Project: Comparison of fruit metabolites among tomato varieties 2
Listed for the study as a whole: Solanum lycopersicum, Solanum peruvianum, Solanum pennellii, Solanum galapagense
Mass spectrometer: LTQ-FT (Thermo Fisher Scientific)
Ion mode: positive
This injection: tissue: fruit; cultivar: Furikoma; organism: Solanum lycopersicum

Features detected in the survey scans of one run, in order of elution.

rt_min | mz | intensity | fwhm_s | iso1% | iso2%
55.17 | 308.002 | 3.2e5 | 10 | - | -
55.17 | 610.291 | 2.8e5 | 8 | - | -
55.20 | 309.999 | 3.3e5 | 5 | - | -
55.25 | 309.004 | 5.7e4 | 21 | - | -
55.31 | 610.291 | 2.7e5 | 13 | - | -
55.31 | 540.619 | 4.2e4 | 8 | - | -
55.33 | 308.001 | 5.3e5 | 19 | - | -
55.33 | 235.181 | 2.8e5 | 18 | 14 | -
55.36 | 267.951 | 6.2e4 | 16 | - | -
55.36 | 810.380 | 4.6e4 | 14 | 78 | -
55.36 | 236.184 | 4.0e4 | 10 | - | -
55.39 | 609.288 | 6.6e5 | 6 | - | -
55.39 | 810.427 | 4.2e5 | 14 | - | -
55.39 | 310.000 | 3.4e5 | 11 | 18 | 47
55.44 | 309.998 | 5.1e5 | 21 | 12 | 31
55.44 | 309.995 | 7.5e4 | 22 | - | -
55.44 | 265.954 | 6.1e4 | 14 | - | -
55.44 | 309.005 | 5.8e4 | 14 | - | -
55.47 | 810.396 | 6.7e4 | 22 | - | -
55.47 | 1101.701 | 6.2e4 | 14 | - | -
55.55 | 609.288 | 6.9e5 | 10 | 36 | -
55.55 | 810.429 | 4.1e5 | 10 | 89 | -
55.55 | 310.000 | 3.2e5 | 7 | - | -
55.55 | 308.003 | 3.2e5 | 7 | - | -
55.55 | 311.997 | 1.0e5 | 10 | 10 | -
55.71 | 609.287 | 6.6e5 | 8 | 38 | -
55.71 | 310.000 | 3.3e5 | 8 | - | -
55.71 | 311.997 | 1.0e5 | 6 | 14 | -
55.82 | 235.181 | 2.0e5 | 25 | - | -
55.82 | 267.951 | 5.4e4 | 44 | - | -
55.96 | 310.000 | 4.2e5 | 7 | 12 | 32
55.96 | 610.291 | 3.7e5 | 7 | - | -
55.96 | 265.955 | 5.6e4 | 21 | - | -
55.96 | 818.419 | 5.1e4 | 36 | - | -
55.96 | 553.267 | 4.2e4 | 57 | - | -
55.99 | 235.181 | 2.0e5 | 12 | - | -
56.04 | 265.955 | 3.7e4 | 10 | - | -
56.23 | 235.181 | 2.1e5 | 11 | - | -
56.23 | 265.954 | 6.1e4 | 26 | - | -
56.23 | 818.920 | 3.9e4 | 36 | - | -
56.32 | 609.287 | 1.1e6 | 8 | - | -
56.32 | 308.003 | 4.6e5 | 11 | 11 | 97
56.32 | 311.997 | 1.5e5 | 7 | - | -
56.48 | 235.181 | 2.0e5 | 17 | - | -
56.56 | 267.952 | 4.7e4 | 10 | - | -
56.65 | 609.287 | 6.3e5 | 8 | - | -
56.65 | 308.003 | 3.0e5 | 7 | - | -
56.65 | 310.000 | 2.8e5 | 15 | - | -
56.65 | 311.997 | 9.3e4 | 7 | - | -
56.70 | 235.181 | 1.8e5 | 10 | 10 | -
56.90 | 810.383 | 3.8e4 | 18 | - | -
